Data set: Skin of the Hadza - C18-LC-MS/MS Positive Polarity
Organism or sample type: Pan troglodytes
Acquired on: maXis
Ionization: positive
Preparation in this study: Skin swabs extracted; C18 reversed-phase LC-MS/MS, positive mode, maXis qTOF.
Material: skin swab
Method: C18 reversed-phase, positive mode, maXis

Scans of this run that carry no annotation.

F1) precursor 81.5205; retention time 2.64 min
```text
(78.3482,4);
(79.0172,100)
```

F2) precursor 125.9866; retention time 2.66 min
```text
(84.9600,100);
(108.0452,28);
(113.9623,35);
(115.0302,31)
```

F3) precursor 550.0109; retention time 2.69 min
```text
(247.9472,39);
(265.9410,47);
(338.1082,61);
(493.8701,43);
(519.0099,36);
(519.5207,40);
(526.9859,100);
(527.4912,39);
(532.1216,36);
(539.4941,36)
```

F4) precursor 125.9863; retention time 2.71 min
```text
(84.9595,100);
(95.0200,45);
(110.9724,34);
(114.8617,32)
```

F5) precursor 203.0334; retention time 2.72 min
```text
(98.9831,41);
(116.9804,39);
(127.0728,51);
(144.9915,59);
(162.0058,100);
(162.9955,38);
(178.9824,42);
(182.0007,55);
(186.9666,45);
(197.0070,34)
```

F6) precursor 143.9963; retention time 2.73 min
```text
(83.0883,41);
(84.0479,45);
(84.9579,100);
(88.0199,47);
(99.0444,93);
(104.0244,73);
(122.0207,95);
(125.9803,41);
(126.9495,55);
(126.9898,49)
```

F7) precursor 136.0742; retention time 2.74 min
```text
(94.0680,52);
(94.0843,30);
(100.9850,44);
(113.0386,7);
(117.9938,53);
(119.9934,20);
(121.0148,46);
(126.0439,40);
(136.0776,100)
```

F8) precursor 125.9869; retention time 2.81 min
```text
(81.0693,30);
(84.0208,43);
(84.9596,100);
(106.0378,34);
(106.9878,27);
(107.9503,23);
(109.1061,35);
(113.9688,27);
(114.0149,38);
(125.9883,34)
```

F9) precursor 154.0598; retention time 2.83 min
```text
(119.0198,10);
(119.0506,9);
(121.0466,11);
(123.0443,9);
(127.0347,38);
(127.0886,8);
(128.0462,10);
(140.0018,9);
(141.0516,12);
(154.0598,100)
```

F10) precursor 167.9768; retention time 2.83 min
```text
(84.9603,32);
(98.9634,30);
(116.9638,30);
(121.9682,26);
(125.0794,27);
(125.9874,48);
(128.0182,30);
(141.9801,28);
(143.9968,37);
(167.9776,100)
```

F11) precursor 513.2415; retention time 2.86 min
```text
(172.0953,46);
(186.1188,33);
(204.0852,24);
(268.1159,100);
(307.1189,21);
(309.9637,21);
(367.9531,19);
(397.0802,20);
(474.8033,18);
(474.8336,27)
```

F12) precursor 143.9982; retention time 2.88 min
```text
(84.9593,46);
(99.0011,47);
(102.9736,67);
(103.0092,48);
(104.0078,65);
(119.0329,47);
(122.0200,54);
(125.9922,56);
(127.9801,51);
(143.9977,100)
```

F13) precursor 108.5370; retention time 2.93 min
```text
(87.0026,86);
(96.0071,86);
(97.0286,100)
```

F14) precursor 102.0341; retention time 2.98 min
```text
(79.0178,63);
(81.9650,9);
(84.9599,34);
(88.0234,100);
(91.0241,19);
(92.0799,11);
(97.0346,34);
(98.0262,31);
(100.0741,8)
```

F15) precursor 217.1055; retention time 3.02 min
```text
(97.9946,19);
(153.9882,20);
(159.0674,20);
(172.0933,22);
(183.9532,20);
(189.0276,20);
(192.9926,21);
(200.0662,23);
(213.0110,19);
(217.1036,100)
```

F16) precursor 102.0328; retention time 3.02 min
```text
(78.9352,18);
(79.0179,36);
(80.0182,16);
(84.9602,18);
(88.0069,17);
(88.0231,100);
(91.9025,9);
(93.9667,11);
(97.0282,52);
(100.0307,30)
```

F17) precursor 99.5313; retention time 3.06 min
```text
(79.0172,72);
(87.0044,68);
(97.0286,52);
(98.0182,100)
```

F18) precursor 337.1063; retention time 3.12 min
```text
(89.0583,31);
(138.1307,28);
(152.9292,33);
(156.8958,27);
(160.0317,31);
(171.1308,29);
(304.8324,29);
(312.7173,33);
(331.2234,35);
(337.1068,100)
```

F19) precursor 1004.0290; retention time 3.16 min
```text
(290.8915,24);
(356.8517,30);
(683.5058,27);
(841.3601,24);
(869.4390,24);
(898.1456,30);
(922.0104,22);
(941.4788,29);
(943.9886,100);
(944.9883,40)
```

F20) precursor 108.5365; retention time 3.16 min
```text
(87.0035,96);
(87.9695,65);
(88.5093,100);
(89.0075,99);
(98.5127,71);
(98.5759,14);
(99.2304,15)
```

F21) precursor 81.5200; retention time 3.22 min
```text
(79.0186,100);
(79.5193,59)
```

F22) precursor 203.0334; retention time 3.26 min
```text
(97.9928,55);
(128.9536,51);
(143.9996,54);
(160.9671,59);
(160.9891,100);
(170.0690,55);
(180.0180,49);
(180.9805,49);
(181.0153,53);
(189.9858,59)
```

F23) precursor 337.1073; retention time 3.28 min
```text
(133.0953,56);
(135.0359,48);
(254.1027,64);
(265.1736,58);
(282.9881,50);
(290.8787,47);
(293.9248,49);
(327.1117,52);
(331.2238,61);
(337.1052,100)
```

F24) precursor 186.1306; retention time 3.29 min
```text
(97.9966,21);
(113.0599,22);
(127.0922,24);
(163.1143,100);
(164.1168,34);
(165.9738,24);
(166.9511,24);
(174.0615,21);
(180.0240,31);
(186.1295,49)
```

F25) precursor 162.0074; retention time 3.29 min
```text
(84.9618,24);
(97.9592,25);
(121.9721,41);
(122.0187,33);
(137.9859,37);
(139.9817,100);
(143.9996,68);
(148.9915,38);
(149.9784,27);
(160.0695,42)
```

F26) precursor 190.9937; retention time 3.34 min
```text
(98.9575,19);
(116.9639,23);
(130.1046,18);
(145.9736,19);
(148.9698,20);
(149.9650,40);
(166.9785,40);
(167.9770,100);
(168.9791,25);
(176.0503,20)
```

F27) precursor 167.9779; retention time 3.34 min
```text
(84.9617,92);
(85.0994,45);
(102.9708,48);
(117.9637,65);
(123.0554,44);
(125.9865,56);
(126.9497,53);
(143.9955,53);
(150.9687,48);
(167.9768,100)
```

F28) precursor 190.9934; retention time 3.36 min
```text
(105.9743,45);
(125.9875,22);
(137.9347,19);
(137.9510,21);
(146.0865,22);
(166.0124,20);
(166.9785,43);
(167.9741,100);
(171.9930,21);
(188.0777,24)
```

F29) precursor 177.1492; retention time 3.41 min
```text
(97.9926,47);
(101.0941,100);
(106.9917,44);
(108.0555,52);
(136.0450,56);
(150.0149,43);
(159.1401,64);
(160.9899,44);
(166.9896,42);
(177.1458,80)
```

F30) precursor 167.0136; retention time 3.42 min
```text
(84.9600,100);
(94.0728,26);
(97.9926,24);
(106.0294,41);
(116.9659,24);
(124.0859,64);
(125.9859,39);
(138.9849,23);
(143.9953,54);
(155.9856,26)
```

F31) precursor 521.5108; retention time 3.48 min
```text
(222.9166,31);
(263.8861,33);
(342.9178,34);
(395.4767,37);
(451.9927,41);
(454.9478,41);
(471.0066,38);
(498.4911,100);
(516.5205,42);
(519.0238,42)
```

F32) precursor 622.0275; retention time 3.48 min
```text
(287.9456,27);
(305.1307,30);
(341.2337,38);
(351.9675,26);
(404.2068,28);
(454.9563,31);
(482.0868,27);
(510.0254,27);
(582.5658,28);
(622.0311,100)
```

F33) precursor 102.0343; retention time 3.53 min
```text
(79.0178,74);
(84.9601,32);
(88.0226,90);
(88.0928,6);
(90.0461,27);
(97.0264,100);
(100.0343,31)
```

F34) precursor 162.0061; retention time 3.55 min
```text
(116.9657,100);
(125.0969,49);
(138.0370,49);
(139.9842,79);
(140.0602,47);
(143.8908,65);
(144.0005,73);
(147.9858,51);
(149.0643,63);
(151.0649,86)
```

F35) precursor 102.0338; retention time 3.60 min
```text
(79.0177,28);
(88.0228,100);
(89.0733,4);
(91.0260,10);
(97.0279,25);
(100.0423,7)
```

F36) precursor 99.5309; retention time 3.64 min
```text
(79.0182,47);
(87.0036,100);
(88.0292,22);
(88.9438,10);
(90.0063,32);
(96.0070,40);
(96.9875,18);
(97.0282,60);
(98.0201,68)
```

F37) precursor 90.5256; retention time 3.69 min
```text
(79.0198,59);
(80.0324,60);
(87.0025,48);
(88.0239,100)
```

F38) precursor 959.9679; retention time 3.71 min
```text
(316.9966,22);
(378.3336,24);
(390.8962,27);
(391.3680,26);
(461.9553,29);
(467.4369,24);
(620.7018,23);
(751.6586,23);
(940.9802,24);
(959.9686,100)
```

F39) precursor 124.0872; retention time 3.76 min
```text
(79.0518,43);
(84.9588,37);
(100.0322,42);
(100.0840,11);
(124.0879,100)
```

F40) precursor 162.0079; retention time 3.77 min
```text
(84.9584,49);
(101.0030,43);
(107.0719,43);
(116.9659,64);
(128.0451,43);
(137.0602,50);
(137.9905,56);
(139.9806,73);
(151.0638,100);
(160.0241,42)
```

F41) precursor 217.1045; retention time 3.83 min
```text
(116.0001,14);
(133.9312,17);
(157.9732,21);
(158.0882,14);
(165.0195,15);
(173.0554,19);
(190.1086,30);
(193.0089,17);
(202.7690,22);
(217.1043,100)
```

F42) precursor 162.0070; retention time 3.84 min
```text
(75.0297,77);
(80.9599,64);
(107.0841,57);
(110.0369,56);
(121.9745,65);
(125.9857,59);
(139.9828,100);
(141.9940,67);
(143.9986,60);
(160.0746,65)
```

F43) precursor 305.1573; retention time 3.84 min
```text
(111.1253,24);
(121.0169,33);
(158.0032,39);
(181.0174,22);
(236.8935,23);
(238.0853,38);
(261.1157,32);
(280.1783,25);
(288.9517,24);
(305.1539,100)
```

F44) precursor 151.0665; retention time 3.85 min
```text
(100.1296,23);
(115.0066,68);
(119.0434,59);
(123.0815,53);
(132.0028,100);
(133.0101,43);
(133.9312,57);
(133.9703,63);
(149.0640,84)
```

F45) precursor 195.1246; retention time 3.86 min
```text
(89.0619,54);
(136.0735,69);
(137.0752,36);
(137.0926,45);
(141.9679,100);
(168.1037,39);
(178.1029,42);
(185.0791,42);
(189.0136,39);
(195.1232,54)
```

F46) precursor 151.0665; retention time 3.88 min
```text
(101.0309,75);
(108.0927,65);
(124.0120,66);
(124.0895,76);
(128.0225,56);
(128.0473,66);
(132.0078,79);
(137.0555,54);
(141.0220,86);
(144.1105,100)
```

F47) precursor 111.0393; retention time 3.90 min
```text
(77.9983,28);
(88.0217,100);
(96.0110,43);
(97.0091,37);
(97.0385,7);
(99.0088,8);
(106.0314,46)
```

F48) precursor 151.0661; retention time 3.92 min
```text
(84.9563,85);
(92.0303,96);
(119.0479,65);
(131.9394,88);
(132.0033,42);
(133.0057,82);
(134.0119,78);
(140.0608,82);
(142.0653,100);
(147.0298,82)
```

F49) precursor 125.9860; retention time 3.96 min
```text
(84.9592,100);
(102.9738,73);
(108.0430,66);
(125.9857,62)
```

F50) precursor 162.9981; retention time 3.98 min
```text
(84.9561,56);
(115.9721,50);
(122.0183,63);
(128.0520,49);
(137.0529,62);
(139.9813,85);
(140.0554,51);
(151.0665,100);
(160.0665,57);
(162.9990,59)
```

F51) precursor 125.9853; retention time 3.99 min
```text
(84.9604,89);
(84.9763,89);
(102.0204,6);
(102.9714,59);
(105.0263,100);
(108.0408,49);
(113.1272,68);
(115.0448,79);
(115.0662,62)
```

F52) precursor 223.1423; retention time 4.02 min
```text
(123.9985,42);
(137.0925,36);
(141.9583,41);
(159.0594,31);
(163.1127,100);
(189.9631,51);
(191.0883,31);
(192.9921,34);
(197.0931,41);
(211.0650,37)
```

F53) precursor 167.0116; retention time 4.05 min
```text
(84.9594,52);
(124.0891,97);
(125.0813,30);
(125.9845,64);
(126.9583,33);
(143.9952,100);
(149.9676,45);
(152.0451,32);
(155.9953,29);
(162.0053,43)
```

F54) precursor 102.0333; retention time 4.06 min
```text
(79.0171,50);
(84.9597,25);
(88.0220,97);
(88.0682,10);
(97.0317,100);
(97.0519,10)
```

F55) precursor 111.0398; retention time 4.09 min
```text
(74.9742,30);
(79.0173,30);
(87.0040,52);
(88.0230,65);
(90.0037,28);
(97.0261,100);
(99.0114,56);
(100.0297,18);
(100.8686,23);
(105.0076,15)
```

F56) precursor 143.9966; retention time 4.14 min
```text
(84.0441,47);
(84.9571,62);
(98.1026,56);
(104.0096,100);
(117.9654,46);
(121.9670,62);
(125.9847,20);
(126.0726,54);
(126.9492,41);
(143.9989,74)
```

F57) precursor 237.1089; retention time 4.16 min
```text
(83.0865,23);
(105.0351,26);
(118.0604,27);
(136.0700,22);
(145.0855,20);
(195.9641,25);
(197.9675,20);
(204.0929,35);
(213.9631,21);
(237.1085,100)
```

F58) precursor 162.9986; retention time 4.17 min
```text
(105.0364,75);
(106.0147,35);
(116.9655,36);
(127.0903,32);
(129.0523,37);
(138.9868,31);
(139.9829,100);
(151.0633,36);
(153.0172,33);
(162.9950,40)
```

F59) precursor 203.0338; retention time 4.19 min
```text
(84.9560,36);
(116.9978,33);
(120.8832,28);
(132.9800,31);
(133.9999,36);
(143.9971,42);
(162.0022,100);
(173.0864,29);
(181.0194,31);
(203.0320,27)
```

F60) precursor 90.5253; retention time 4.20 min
```text
(79.0176,100);
(87.0079,23);
(88.0229,46);
(88.0980,13)
```

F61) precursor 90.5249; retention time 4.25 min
```text
(79.0174,86);
(80.0160,38);
(87.9206,31);
(88.0236,100)
```

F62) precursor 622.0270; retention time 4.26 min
```text
(161.0813,29);
(218.1033,38);
(274.9337,40);
(307.9521,25);
(309.9476,26);
(463.8601,31);
(533.4496,31);
(537.9131,33);
(584.9501,29);
(622.0255,100)
```

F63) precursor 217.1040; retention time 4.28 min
```text
(95.0913,21);
(98.9826,17);
(151.9367,24);
(151.9759,18);
(160.0837,19);
(194.9409,21);
(198.0343,21);
(200.1467,24);
(201.0703,24);
(217.1057,100)
```

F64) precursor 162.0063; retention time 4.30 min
```text
(84.9589,67);
(89.0617,100);
(121.9743,63);
(138.9821,43);
(139.9810,66);
(143.9960,89);
(144.9912,55);
(149.9827,67);
(151.0682,84);
(153.9852,46)
```

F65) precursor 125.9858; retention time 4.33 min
```text
(84.9601,39);
(102.9665,70);
(114.0321,59);
(115.0278,61);
(124.0295,69);
(124.0522,100)
```

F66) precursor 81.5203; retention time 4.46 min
```text
(79.0181,100)
```

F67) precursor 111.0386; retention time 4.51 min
```text
(79.0163,24);
(87.0005,17);
(88.0243,100);
(96.0088,21);
(97.0284,50);
(97.9903,18);
(98.0120,24);
(98.9373,18);
(99.0125,21);
(109.0391,7)
```

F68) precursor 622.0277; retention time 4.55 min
```text
(155.0529,38);
(177.1176,41);
(190.1165,30);
(248.9117,32);
(255.0690,38);
(333.9380,42);
(396.9677,34);
(414.9852,47);
(602.9860,32);
(622.0229,100)
```

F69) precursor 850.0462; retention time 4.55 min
```text
(181.0786,31);
(328.9503,31);
(336.9384,41);
(507.9966,31);
(550.3434,31);
(692.7356,33);
(727.3488,38);
(789.9773,39);
(808.0020,100);
(850.0453,67)
```

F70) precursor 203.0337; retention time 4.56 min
```text
(84.9579,79);
(87.0469,56);
(101.9500,62);
(115.9635,63);
(142.9786,83);
(143.9953,72);
(144.9873,55);
(164.0145,100);
(180.0234,54);
(197.0064,60)
```

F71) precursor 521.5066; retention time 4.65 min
```text
(210.8568,71);
(281.1003,72);
(339.9926,57);
(389.0062,61);
(389.3160,57);
(409.1855,66);
(473.0700,58);
(485.8557,60);
(498.5173,58);
(507.4999,100)
```

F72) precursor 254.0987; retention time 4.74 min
```text
(97.1047,58);
(133.9792,40);
(148.0846,47);
(161.0261,46);
(172.0931,100);
(211.0184,43);
(215.9655,42);
(233.1562,44);
(238.2290,51);
(242.1854,50)
```

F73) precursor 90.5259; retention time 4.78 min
```text
(79.0164,41);
(88.0239,100);
(88.2456,8);
(88.5241,25);
(89.0167,4);
(90.5269,90)
```

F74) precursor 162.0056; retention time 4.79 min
```text
(84.9569,32);
(97.9864,33);
(98.9571,28);
(101.9480,37);
(117.9784,33);
(127.0321,29);
(139.9806,100);
(143.9980,73);
(149.9779,30);
(158.9691,39)
```

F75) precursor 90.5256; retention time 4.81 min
```text
(78.0017,9);
(79.0181,28);
(88.0229,100);
(88.9249,9)
```

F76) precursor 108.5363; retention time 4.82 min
```text
(78.5840,31);
(88.5204,38);
(91.0239,59);
(97.5128,59);
(98.5143,100);
(105.2262,6);
(105.2608,19)
```

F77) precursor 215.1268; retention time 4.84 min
```text
(105.0559,100);
(128.0539,33);
(155.0680,45);
(161.0870,36);
(162.0979,62);
(181.0976,29);
(187.1159,31);
(191.0637,31);
(202.1240,33);
(204.1181,31)
```

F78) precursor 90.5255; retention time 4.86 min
```text
(77.9981,24);
(79.0110,18);
(83.8820,6);
(87.0015,17);
(87.0451,5);
(88.0230,100)
```

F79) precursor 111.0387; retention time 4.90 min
```text
(79.0162,24);
(84.9945,15);
(87.0036,37);
(88.0218,100);
(96.0113,21);
(97.0094,21);
(97.0311,48);
(98.0297,20);
(99.0122,32);
(106.0311,21)
```

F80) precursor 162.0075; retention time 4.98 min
```text
(84.9596,73);
(88.0252,100);
(98.9688,61);
(105.0709,57);
(109.1012,62);
(129.0611,69);
(139.9804,98);
(140.0128,81);
(144.0004,92);
(153.0047,57)
```

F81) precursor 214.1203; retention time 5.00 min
```text
(83.0173,81);
(125.9830,100);
(131.0883,68);
(143.9977,45);
(144.9943,46);
(145.0182,68);
(152.9456,72);
(193.9900,99);
(195.0437,72);
(202.0103,67)
```

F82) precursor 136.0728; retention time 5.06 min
```text
(77.9170,12);
(79.8683,6);
(107.0815,9);
(124.0488,14);
(136.0737,100)
```

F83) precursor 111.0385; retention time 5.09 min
```text
(77.9977,40);
(79.0150,40);
(87.0020,24);
(88.0235,36);
(89.8926,8);
(97.0260,100);
(98.9567,20);
(99.0132,61);
(106.0329,33)
```

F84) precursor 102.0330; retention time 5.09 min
```text
(79.0176,17);
(79.0637,5);
(84.9630,11);
(88.0236,100);
(88.0958,5);
(89.0264,13);
(91.0272,13);
(93.9853,10);
(97.0270,48);
(102.0319,11)
```

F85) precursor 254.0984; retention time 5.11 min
```text
(88.0474,30);
(89.0615,32);
(172.0970,100);
(193.1433,25);
(194.1060,26);
(195.0684,28);
(233.2042,25);
(236.1371,28);
(239.1501,27);
(254.0974,37)
```

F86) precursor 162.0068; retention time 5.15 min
```text
(80.9470,100);
(84.9576,28);
(101.9497,34);
(118.9951,36);
(129.0248,55);
(143.0686,62);
(143.9954,52);
(144.9893,34);
(149.9823,48);
(162.0036,37)
```

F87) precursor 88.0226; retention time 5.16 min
```text
(77.9821,5);
(86.5059,100)
```

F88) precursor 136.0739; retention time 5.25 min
```text
(84.9087,7);
(88.0630,1);
(89.0565,13);
(121.0346,4);
(124.0498,13);
(125.0216,11);
(133.0618,18);
(136.0735,100)
```

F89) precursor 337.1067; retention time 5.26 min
```text
(101.0571,42);
(176.0766,38);
(249.1104,35);
(254.9431,34);
(294.9959,38);
(299.1182,33);
(313.2029,24);
(317.1773,29);
(320.2867,28);
(337.1067,100)
```

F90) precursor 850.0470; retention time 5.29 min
```text
(165.0804,26);
(319.9437,28);
(474.4676,33);
(623.1931,31);
(655.2301,42);
(688.8317,27);
(719.9569,27);
(807.9986,100);
(809.0223,41);
(850.0529,29)
```

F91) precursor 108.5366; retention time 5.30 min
```text
(82.8418,42);
(87.0009,43);
(97.5167,61);
(98.5134,100);
(103.5502,4)
```

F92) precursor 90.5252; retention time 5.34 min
```text
(79.0180,18);
(79.5172,23);
(88.0233,100);
(88.5240,19)
```

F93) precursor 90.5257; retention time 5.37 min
```text
(79.0166,60);
(79.5172,48);
(88.0222,100);
(90.5218,39)
```

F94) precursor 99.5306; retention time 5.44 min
```text
(77.9961,75);
(88.0251,97);
(97.0291,100)
```

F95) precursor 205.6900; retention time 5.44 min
```text
(81.0723,68);
(105.0321,43);
(107.0858,54);
(115.9761,54);
(164.0956,65);
(171.1013,69);
(176.0228,47);
(184.1891,100);
(187.0554,49);
(191.9874,51)
```

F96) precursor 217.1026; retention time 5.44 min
```text
(114.0911,46);
(133.9651,29);
(148.0844,33);
(154.9263,32);
(176.9710,24);
(180.9498,25);
(194.9714,36);
(198.1378,26);
(215.0254,37);
(217.1041,100)
```

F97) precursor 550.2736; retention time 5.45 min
```text
(168.1081,19);
(264.9582,17);
(350.3228,24);
(356.0657,19);
(362.8506,21);
(437.1918,100);
(438.1918,17);
(510.0005,24);
(519.0127,24);
(525.5399,20)
```

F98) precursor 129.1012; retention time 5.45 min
```text
(90.5235,61);
(129.1026,100)
```

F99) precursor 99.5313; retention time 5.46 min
```text
(88.0243,100);
(90.5201,12);
(97.5345,34)
```

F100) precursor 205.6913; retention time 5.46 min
```text
(114.0895,68);
(121.1154,78);
(136.1237,62);
(138.0932,100);
(168.1450,65);
(175.0410,75);
(183.0051,86);
(184.1661,71);
(184.1883,63);
(194.1375,57)
```
